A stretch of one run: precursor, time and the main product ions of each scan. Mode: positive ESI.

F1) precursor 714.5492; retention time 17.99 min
strong (>30%): 573.5307 696.6783
medium (5-30%): 534.5414 678.6671 695.8027 697.6798
weak (<5%): 552.4882 656.7088 671.5929

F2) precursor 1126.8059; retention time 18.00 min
strong (>30%): 661.4020
medium (5-30%): 643.4352 1108.8964
weak (<5%): 625.4757 662.5184 675.5372 689.5212 961.8912 1090.8557

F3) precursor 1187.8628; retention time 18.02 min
strong (>30%): 663.4691 1129.9219 1169.8727
medium (5-30%): 520.4167 662.5454 695.4847 745.6315 877.3464 909.4620 972.2133 1010.9326 1049.8447 1124.7545 1127.8151 1129.0569 1137.9225 1152.0586 1170.8184

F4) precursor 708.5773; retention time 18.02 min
strong (>30%): 454.4199 472.4136
medium (5-30%): 184.0595 689.6881 690.6938
weak (<5%): 185.0672 236.1256 473.3479 528.5377 567.6920

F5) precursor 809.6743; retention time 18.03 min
strong (>30%): 184.0728
medium (5-30%): 185.0765 186.0772
weak (<5%): 187.0805

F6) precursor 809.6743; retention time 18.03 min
strong (>30%): 791.6705
medium (5-30%): 183.9908 696.6223 707.5714 728.6123 749.6922 751.5978 773.7517 777.5887 792.6575
weak (<5%): 185.0325 186.0563 685.3901 711.5733 735.6410 763.4684 765.6325 774.6148

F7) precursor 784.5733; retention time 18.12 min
strong (>30%): 184.0185
medium (5-30%): 185.0314 186.0213 594.6242 766.7281
weak (<5%): 748.7427

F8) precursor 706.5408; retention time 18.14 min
strong (>30%): 184.0152 688.8898 689.5213
medium (5-30%): 429.4097 687.7373
weak (<5%): 165.0361 364.2650 551.5481 670.6699 690.1282

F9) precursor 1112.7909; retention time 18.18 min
strong (>30%): 643.4152 661.4153
medium (5-30%): 625.4528 1094.8267
weak (<5%): 592.4373 947.6999

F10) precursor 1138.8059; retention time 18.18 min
strong (>30%): 643.4064 661.3834
medium (5-30%): 625.4130 675.4080 1120.8447
weak (<5%): 592.3568 657.4479 662.1486 955.6834 973.7976

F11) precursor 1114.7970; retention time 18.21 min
strong (>30%): 644.4260 661.4493 662.4354 663.4073 1096.7992
medium (5-30%): 643.4044 645.4268 949.9117 1001.7603
weak (<5%): 593.3851 594.5023 626.4578 627.4908 649.4630 931.8546 983.7358 1046.7776 1070.7996

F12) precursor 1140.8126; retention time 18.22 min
strong (>30%): 644.4465 645.4556 661.4328 662.4626 663.4583 1122.8597
medium (5-30%): 593.3528 626.4174 627.4733 643.5104 676.5840 677.5272 975.7806
weak (<5%): 594.3622 658.5737 680.5645 957.7543 1104.9094

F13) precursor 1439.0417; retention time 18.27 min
strong (>30%): 1263.0972 1264.0757

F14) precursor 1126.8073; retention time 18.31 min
strong (>30%): 643.3926 661.3640
medium (5-30%): 625.3838 657.3987 675.3975 961.8090 1108.8419
weak (<5%): 592.4040 662.4002 679.4509

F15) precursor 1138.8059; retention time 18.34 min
strong (>30%): 643.4250 661.4236
medium (5-30%): 625.5198 675.3615 1120.8838
weak (<5%): 592.4442 647.5274 657.5494 955.8628 973.9798

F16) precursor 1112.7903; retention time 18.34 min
strong (>30%): 643.4058 661.3857
medium (5-30%): 592.4077 625.4479 1094.8193
weak (<5%): 647.4295 947.7932

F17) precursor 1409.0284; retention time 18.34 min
strong (>30%): 1233.0912 1234.0752

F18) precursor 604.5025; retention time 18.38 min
strong (>30%): 265.1993 586.5379 587.4998
medium (5-30%): 247.1869 255.2899 266.2702 283.2953 321.2667 339.2758 340.2585 375.2991 376.2234 529.5590 544.5204 545.5132 562.4978 568.6075 585.6382

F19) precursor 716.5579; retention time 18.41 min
strong (>30%): 184.0325 554.5561 561.5183 698.6552
medium (5-30%): 575.5800 680.6892 697.7356
weak (<5%): 699.6432

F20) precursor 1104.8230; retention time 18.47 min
strong (>30%): 609.4788 627.4813
medium (5-30%): 558.4269 1086.9138
weak (<5%): 591.4197 645.5652 955.7495 973.8086

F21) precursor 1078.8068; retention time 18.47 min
strong (>30%): 201.1228 296.1956 314.2069 397.2437 424.4131 452.4088 496.3102 521.4293 591.3853 606.5182 609.3946 634.5121
medium (5-30%): 173.1277 478.3005 514.3214 539.4409 588.5024 627.4059

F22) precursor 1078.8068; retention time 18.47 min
strong (>30%): 609.4224 627.3867
medium (5-30%): 947.7906 1060.7708 1078.8220
weak (<5%): 496.3616 558.3959 591.3771 627.9927 645.5746 929.8314

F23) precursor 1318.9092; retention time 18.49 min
strong (>30%): 449.4243 511.8177 523.6539 556.7166 679.9702 683.8261 813.7303 855.7072 905.8558 999.9641 1008.7812 1162.8992 1197.9716 1215.6763 1238.0125 1260.3319 1265.8916 1300.9833

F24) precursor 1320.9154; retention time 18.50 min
strong (>30%): 1303.0010
medium (5-30%): 494.4464 567.4451 579.4621 797.7157 920.6593 943.8492 955.9680 1035.6898 1112.7780 1122.0282 1194.5734 1201.8630 1250.7932 1259.0238 1276.2518 1285.0594 1289.0892

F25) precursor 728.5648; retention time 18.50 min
strong (>30%): 184.0728
medium (5-30%): 303.2865 551.5002 569.5111 587.5207
weak (<5%): 95.0849 109.1006 168.0776 302.2840 362.3043 363.3071

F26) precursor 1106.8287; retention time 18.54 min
strong (>30%): 610.4784 627.4770 628.4561 629.4330 1088.8875
medium (5-30%): 592.5428 609.4814 611.4122 975.7785
weak (<5%): 497.3803 558.4839 559.5699 560.4269 591.4166 645.6540 646.4833 957.8368 1048.8254

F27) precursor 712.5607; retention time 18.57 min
strong (>30%): 531.5788 532.5500 549.5585
medium (5-30%): 259.2339 260.2212 276.2686 277.2411 369.3472 530.5626 533.5515 534.5670 548.5925 550.5368 693.6058 694.6318
weak (<5%): 272.2348 368.3389 519.5946

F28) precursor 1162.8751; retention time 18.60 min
strong (>30%): 314.2054 547.4491 591.3917 609.3956
medium (5-30%): 196.8703 201.1258 202.8118 296.1943 430.3651 496.3120 581.3899 582.2104 627.4097 632.5386 657.6668 969.7220 1015.7524 1144.7906

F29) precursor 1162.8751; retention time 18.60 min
strong (>30%): 1104.8436
medium (5-30%): 627.4135
weak (<5%): 609.4279 1086.8691 1144.8485

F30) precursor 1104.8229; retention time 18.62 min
strong (>30%): 609.3815 627.3725
medium (5-30%): 973.7451 1086.9822
weak (<5%): 478.3157 496.2692 558.4475 591.4332 645.3951 955.8085

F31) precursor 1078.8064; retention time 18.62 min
strong (>30%): 296.1956 424.4145 496.3121 521.4304 591.3866 606.5173 609.3945 634.5184
medium (5-30%): 173.1287 201.1241 310.2113 314.2076 397.2461 452.4069 478.2998 539.4447 627.4038 652.5197

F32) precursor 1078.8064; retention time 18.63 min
strong (>30%): 609.3749 627.4222
medium (5-30%): 558.4924 947.6871 1060.8204
weak (<5%): 496.4747 591.4469 645.5272 929.8155 1042.9438 1061.8877

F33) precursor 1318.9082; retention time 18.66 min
strong (>30%): 389.0720 626.6025 659.7543 707.5181 714.1015 781.8790 793.6084 860.6580 941.7437 978.8854 1105.2240 1170.6318 1197.9912 1273.1168 1292.8718 1300.6112 1301.2546 1301.8801

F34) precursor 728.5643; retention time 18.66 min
strong (>30%): 184.0728
medium (5-30%): 168.0778 569.5118 587.5204
weak (<5%): 95.0848 100.0385 104.1065 109.1008 123.1164 363.3073 490.3719 551.5032 710.6625

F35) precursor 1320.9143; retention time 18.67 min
strong (>30%): 1302.9885 1320.9056
medium (5-30%): 340.2467 528.3365 621.5839 645.5761 780.5511 829.2886 862.7783 923.6918 967.6111 976.7526 1200.8811 1222.1139 1252.9766 1267.9340 1275.5466 1288.8126

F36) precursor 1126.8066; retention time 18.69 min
strong (>30%): 643.4069 661.4377
medium (5-30%): 592.3629 1108.8582
weak (<5%): 625.5114 679.4150 943.8468 961.8002

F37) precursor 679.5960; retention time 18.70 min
strong (>30%): 338.2624
medium (5-30%): 339.2648 366.3068 397.3473 620.6194 660.6852 661.6302
weak (<5%): 152.0771 184.0006 356.2886 425.3741 524.5745 623.5039 643.6226 662.5402

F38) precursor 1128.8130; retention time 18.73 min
strong (>30%): 644.4164 645.4127 661.4256 662.4279 663.4274 1110.8198
medium (5-30%): 593.3545 643.4187 676.5023 677.4170
weak (<5%): 592.5184 594.3896 625.5286 626.4570 658.4105 675.4446 945.7961 963.7573

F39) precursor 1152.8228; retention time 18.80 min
strong (>30%): 657.4173 675.3592
medium (5-30%): 639.3824 643.3616 661.3690 1134.8206
weak (<5%): 606.3809 693.4553 969.7987 987.7542 1094.8406

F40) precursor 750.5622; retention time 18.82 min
strong (>30%): 637.5763 732.6715
medium (5-30%): 245.1457 358.2003 505.4464 506.4925 618.5281 619.5616 636.6344 715.6572 731.6827 733.6838
weak (<5%): 359.3191 609.6335 676.6550 692.6000 708.7178 722.7288

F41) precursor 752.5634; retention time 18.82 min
strong (>30%): 184.0729 752.5654
medium (5-30%): 104.1065
weak (<5%): 132.1015 166.0626 210.0879 466.3283 514.3282

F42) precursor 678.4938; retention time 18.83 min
strong (>30%): 152.0211 523.5147 660.6893
medium (5-30%): 184.0353 338.2946 524.5115 537.5493 622.4643 642.6326 659.7103 661.5491
weak (<5%): 377.2671 391.3244 507.5641 535.5320 536.6411 621.5770 650.7661

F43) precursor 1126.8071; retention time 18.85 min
strong (>30%): 643.4252 661.4525 675.4504
medium (5-30%): 625.4798 657.4412 1108.9366
weak (<5%): 592.4475 639.5714 679.5352 944.0292 961.8250

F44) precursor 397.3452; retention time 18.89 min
strong (>30%): 261.2066 379.3170
medium (5-30%): 135.1556 149.0501 161.0701 163.0797 175.1086 177.1083 191.1975 203.1714 257.1683 339.2879
weak (<5%): 189.1674 243.1583 271.1133 273.1605 275.2343 299.3021

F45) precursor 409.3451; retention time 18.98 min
strong (>30%): 189.1277 269.1715 271.1557 273.2131 325.2538 351.2551 391.3575
medium (5-30%): 133.0267 173.0226 175.0966 191.2197 203.2321 217.1565 285.1503 297.2400 307.1852 311.1976 373.4183

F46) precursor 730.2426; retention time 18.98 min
strong (>30%): 184.0728 237.0785 575.5014
medium (5-30%): 251.2361 311.0975
weak (<5%): 95.0849 104.1064 163.0603 185.0767 588.5305

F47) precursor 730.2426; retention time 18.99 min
strong (>30%): 681.1672
medium (5-30%): 237.0413 575.6135 711.6590
weak (<5%): 588.6180 681.8829 712.6633

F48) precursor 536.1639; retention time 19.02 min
strong (>30%): 149.0448 281.0507 299.0614 415.0363
medium (5-30%): 147.0656 221.0844 223.0634 282.0511 300.0620 326.9656 341.0178 344.9762 359.0280 416.0368
weak (<5%): 264.2682 327.9660 342.0178 355.0697

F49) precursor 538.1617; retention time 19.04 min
strong (>30%): 147.0652 149.0445 281.0503 282.0505 283.0475 299.0608 301.0583 417.0337
medium (5-30%): 149.0618 151.0411 221.0839 223.0660 300.0615 326.9642 328.9618 343.0144 346.9731 416.0359

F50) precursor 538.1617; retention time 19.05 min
strong (>30%): 505.1264 521.1445
medium (5-30%): 281.0332 282.0529 283.0258 520.2000
weak (<5%): 504.3079 521.7748

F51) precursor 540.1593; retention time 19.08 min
strong (>30%): 149.0444 282.0506 283.0475 284.0479 285.0447 301.0580 419.0312
medium (5-30%): 147.0652 149.0618 151.0411 223.0793 281.0501 302.0577 303.0558 328.9622 343.0147 417.0337 418.0337

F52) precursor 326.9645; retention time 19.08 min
strong (>30%): 177.1228 185.1566 216.2226 235.1911 251.2640 253.1394 265.2459 271.3408 308.2669 309.1435
medium (5-30%): 171.1853 215.2491 219.1138 227.1748 257.2582 263.2964

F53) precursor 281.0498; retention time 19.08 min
strong (>30%): 245.1509 263.0661 267.1410
medium (5-30%): 83.1003 105.1384 161.2097 165.1074 174.0377 184.0324 192.1725 220.9609 222.0079 225.0559 246.0471 248.9269 254.9756 264.2510 264.9774

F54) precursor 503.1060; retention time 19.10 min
strong (>30%): 147.0652 149.0444 281.0502 299.0609 326.9649 415.0353
medium (5-30%): 221.0837 341.0169 344.9754 359.0275
weak (<5%): 167.0547 239.0936

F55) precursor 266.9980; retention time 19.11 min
strong (>30%): 250.9858 251.9906

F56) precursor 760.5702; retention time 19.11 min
strong (>30%): 184.0729
medium (5-30%): 185.0764 186.0772 498.3774

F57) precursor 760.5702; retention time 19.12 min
strong (>30%): 183.9997 498.3818
medium (5-30%): 184.9730 185.9908 480.3200 500.3738 742.6298
weak (<5%): 496.3594 499.3827 702.6846

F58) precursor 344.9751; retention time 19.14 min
strong (>30%): 289.2954 327.0438 329.0394
medium (5-30%): 95.0921 169.0448 177.2220 202.9977 233.1537 255.0261 268.0869 271.3185 275.1861 301.1375 308.1595 309.3289 317.2100 331.0900
weak (<5%): 120.0249

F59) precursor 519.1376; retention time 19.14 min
strong (>30%): 281.0650 503.1050
medium (5-30%): 299.0081
weak (<5%): 221.1090 264.2937 500.4752 501.5700 503.7445

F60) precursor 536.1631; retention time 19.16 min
strong (>30%): 281.0505 299.0612 415.0359
medium (5-30%): 147.0654 149.0446 221.0841 223.0632 326.9653 341.0173 344.9758 359.0279
weak (<5%): 355.0694 503.1065

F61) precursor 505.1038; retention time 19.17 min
strong (>30%): 147.0652 149.0444 281.0496 283.0472 301.0578 328.9617 346.9739 417.0337
medium (5-30%): 149.0618 150.0432 151.0415 221.0838 223.0804 282.0504 299.0610 300.0603 343.0148 415.0239

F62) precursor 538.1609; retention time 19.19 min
strong (>30%): 147.0653 149.0446 281.0504 282.0508 283.0477 299.0610 301.0582 417.0342
medium (5-30%): 149.0619 151.0412 221.0840 223.0655 300.0616 328.9626 343.0148 346.9725 415.0341 416.0354

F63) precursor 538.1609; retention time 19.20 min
strong (>30%): 505.1277 521.1071
medium (5-30%): 281.0339 283.0222
weak (<5%): 282.0359 504.1632

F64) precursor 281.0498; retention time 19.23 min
strong (>30%): 245.2051 263.2761 267.0779
medium (5-30%): 109.1272 111.0928 147.0641 181.1803 197.0275 207.1332 225.1828 265.1077
weak (<5%): 155.1240

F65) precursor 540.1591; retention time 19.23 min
strong (>30%): 149.0445 283.0475 284.0484 285.0448 301.0580 419.0317
medium (5-30%): 147.0654 149.0620 151.0413 281.0505 282.0507 302.0581 303.0555 328.9619 343.0146 345.0121 417.0336 418.0337

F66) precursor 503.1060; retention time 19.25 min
strong (>30%): 147.0652 149.0444 281.0502 299.0609 326.9649 415.0355
medium (5-30%): 221.0838 341.0168 344.9756 359.0276
weak (<5%): 167.0545 239.0944 399.0053

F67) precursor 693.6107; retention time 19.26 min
strong (>30%): 693.6126
medium (5-30%): 184.0729 352.2838 411.3569
weak (<5%): 116.0701 152.0564 185.0765 237.2208 353.2869 366.2996 370.2944 380.3151 412.3604

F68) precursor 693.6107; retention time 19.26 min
strong (>30%): 352.3087
medium (5-30%): 184.0244 353.2836 366.4178 370.3208 380.3394 411.3818 675.6557
weak (<5%): 634.6370 674.7216

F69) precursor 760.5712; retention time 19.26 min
strong (>30%): 184.0728
medium (5-30%): 185.0764 186.0771
weak (<5%): 129.1018 393.3463 496.3620 500.3936 536.3712

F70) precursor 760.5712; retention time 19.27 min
strong (>30%): 183.9980 536.3808
medium (5-30%): 185.0154 185.9992 393.3971 478.3949 482.3811 496.4042 498.4545 500.3844 518.3831 635.5855 742.7590
weak (<5%): 411.3556 480.4427 501.3911 702.6448 741.6757

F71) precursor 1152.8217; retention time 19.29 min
strong (>30%): 643.3813 661.4174
medium (5-30%): 625.3595 657.4043 675.4246 1134.8335
weak (<5%): 592.3365 679.4413 987.8459

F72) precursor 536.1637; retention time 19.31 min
strong (>30%): 281.0503 299.0610 415.0355
medium (5-30%): 147.0653 149.0445 221.0838 223.0630 326.9650 341.0169 344.9756 359.0274
weak (<5%): 239.0941 262.2521 263.2560 265.2708 355.0690 503.1064

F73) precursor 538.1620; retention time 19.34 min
strong (>30%): 147.0652 149.0445 281.0503 282.0507 283.0475 299.0609 301.0581 417.0338
medium (5-30%): 149.0619 151.0412 221.0836 223.0662 300.0614 328.9623 343.0146 346.9735 361.0256 416.0348

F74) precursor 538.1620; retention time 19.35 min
strong (>30%): 505.0901 521.0348
medium (5-30%): 280.9819 282.9833
weak (<5%): 282.0214 504.2502 519.4600 521.6856

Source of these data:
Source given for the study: soil microbial community
MS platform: LTQ Orbitrap Velos Pro
Study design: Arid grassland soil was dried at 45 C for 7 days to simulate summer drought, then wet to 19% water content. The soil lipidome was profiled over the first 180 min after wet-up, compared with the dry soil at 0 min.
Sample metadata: material: arid grassland soil; treatment: rewetting with water to 19% gravimetric water; time: 30 min after wet-up; method: LC-MS/MS positive mode, reversed-phase lipidomics
Dataset: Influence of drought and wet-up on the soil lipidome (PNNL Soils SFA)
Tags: soil lipidomics, drought, wet-up
